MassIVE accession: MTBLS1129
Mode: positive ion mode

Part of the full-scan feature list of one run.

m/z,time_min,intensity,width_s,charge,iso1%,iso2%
233.080,3.62,1.4e5,2,1,9,-
646.576,3.63,1.2e5,2,1,5,-
646.324,3.63,6.8e4,2,2,121,-
647.076,3.63,4.3e4,3,-,-,-
861.425,3.63,2.4e4,2,3,156,-
656.060,3.63,1.7e4,2,2,42,-
142.976,3.70,3.1e4,119,-,-,-
130.967,3.84,2.2e4,60,-,-,-
760.584,3.95,2.5e4,22,1,44,-
375.162,3.98,1.6e4,2,1,19,-
214.920,4.01,8.2e5,1,-,-,-
84.960,4.01,7.4e5,1,-,-,-
471.183,4.21,3.1e4,3,1,18,-
246.244,4.27,1.2e5,2,1,12,-
435.167,4.28,6.9e4,2,1,16,49
187.127,4.28,2.8e4,3,1,9,-
479.141,4.28,1.6e4,3,1,18,108
261.110,4.32,3.8e4,3,1,11,-
261.110,4.40,9.7e4,3,1,12,-
214.920,4.51,8.6e5,1,1,4,-
84.960,4.51,7.6e5,1,-,-,-
298.044,4.51,3.6e4,2,-,-,-
241.982,4.51,1.8e4,3,-,-,-
198.940,4.51,1.4e4,1,-,-,-
143.997,4.65,2.3e4,114,-,-,-
158.154,4.66,8.7e4,3,1,8,-
225.198,4.71,2.2e4,2,-,-,-
292.153,4.73,1.8e4,3,1,15,-
633.256,4.83,2.2e4,2,1,31,6
274.276,4.90,4.2e5,2,1,13,1
299.183,4.90,2.6e4,3,1,15,-
230.249,4.93,2.6e4,3,1,14,-
290.271,4.96,7.5e4,2,1,14,-
616.177,4.97,5.0e5,3,1,32,5
616.426,4.97,1.7e4,2,-,-,-
614.181,4.97,1.7e4,3,1,31,-
214.920,5.01,8.3e5,1,-,-,-
84.960,5.01,7.2e5,1,-,-,-
298.045,5.01,3.0e4,2,-,-,-
200.239,5.06,2.5e4,3,1,13,-
130.967,5.07,2.4e4,117,-,-,-
97.992,5.08,3.9e4,113,-,-,-
288.291,5.09,4.6e4,2,1,17,-
242.285,5.12,1.9e5,3,1,14,-
214.253,5.16,1.9e4,3,1,15,-
379.218,5.19,6.6e4,2,1,26,3
230.249,5.22,6.3e4,3,1,12,-
280.263,5.33,2.3e4,3,1,18,-
387.323,5.33,4.2e4,3,1,19,2
158.028,5.33,2.4e4,223,-,-,-
437.193,5.41,2.3e4,3,1,23,5
429.368,5.44,1.8e4,3,1,24,-
346.200,5.44,1.7e4,3,1,18,-
459.245,5.45,5.5e5,3,-,-,-
475.221,5.45,1.3e5,3,1,18,6
459.465,5.45,2.6e4,2,-,-,-
238.112,5.45,2.3e4,2,2,25,-
413.337,5.49,5.4e4,3,1,21,3
302.306,5.50,3.5e4,3,1,17,-
214.920,5.51,7.7e5,1,-,-,-
84.960,5.51,6.8e5,1,-,-,-
344.879,5.51,1.4e5,1,-,-,-
279.097,5.51,3.6e4,1,1,17,-
298.045,5.51,2.8e4,1,-,-,-
214.090,5.52,4.5e4,227,-,-,-
167.013,5.52,1.7e4,118,-,-,-
125.987,5.59,1.8e5,125,-,-,-
354.284,5.61,8.8e4,3,1,15,-
359.239,5.61,6.4e4,3,1,15,3
149.061,5.62,1.9e4,3,1,10,-
337.105,5.62,8.2e5,3,1,14,1
321.133,5.62,1.7e4,3,1,16,-
385.263,5.65,9.2e4,3,1,24,3
228.270,5.69,1.5e4,2,-,-,-
282.281,5.73,2.4e5,3,1,15,2
300.290,5.73,2.1e4,3,1,19,4
289.143,5.74,2.5e4,3,-,-,-
494.324,5.80,2.9e4,4,1,21,4
372.310,5.82,3.0e4,3,1,20,-
258.281,5.83,2.2e4,3,1,18,-
255.193,5.83,1.7e4,3,-,-,-
304.301,5.83,1.7e4,3,1,23,-
299.221,5.84,7.2e4,3,1,12,2
343.245,5.85,2.6e4,3,1,17,-
321.265,5.85,1.5e4,3,-,-,-
511.158,5.86,1.5e4,3,1,24,4
284.295,5.87,2.2e4,3,1,16,-
302.305,5.88,8.3e4,3,1,16,-
415.353,5.89,1.6e4,3,1,21,-
520.341,5.91,3.5e4,2,1,22,-
478.294,5.99,5.8e4,3,1,20,4
502.292,6.00,6.2e4,3,1,21,5
214.920,6.01,7.4e5,1,1,4,-
84.960,6.01,6.3e5,1,-,-,-
541.239,6.01,2.8e4,2,-,-,-
81.521,6.02,2.1e4,175,-,-,-
520.341,6.02,5.2e5,3,1,19,3
544.339,6.02,8.0e4,3,-,-,-
104.106,6.02,6.3e4,3,1,5,-
542.320,6.02,3.6e4,3,1,22,-
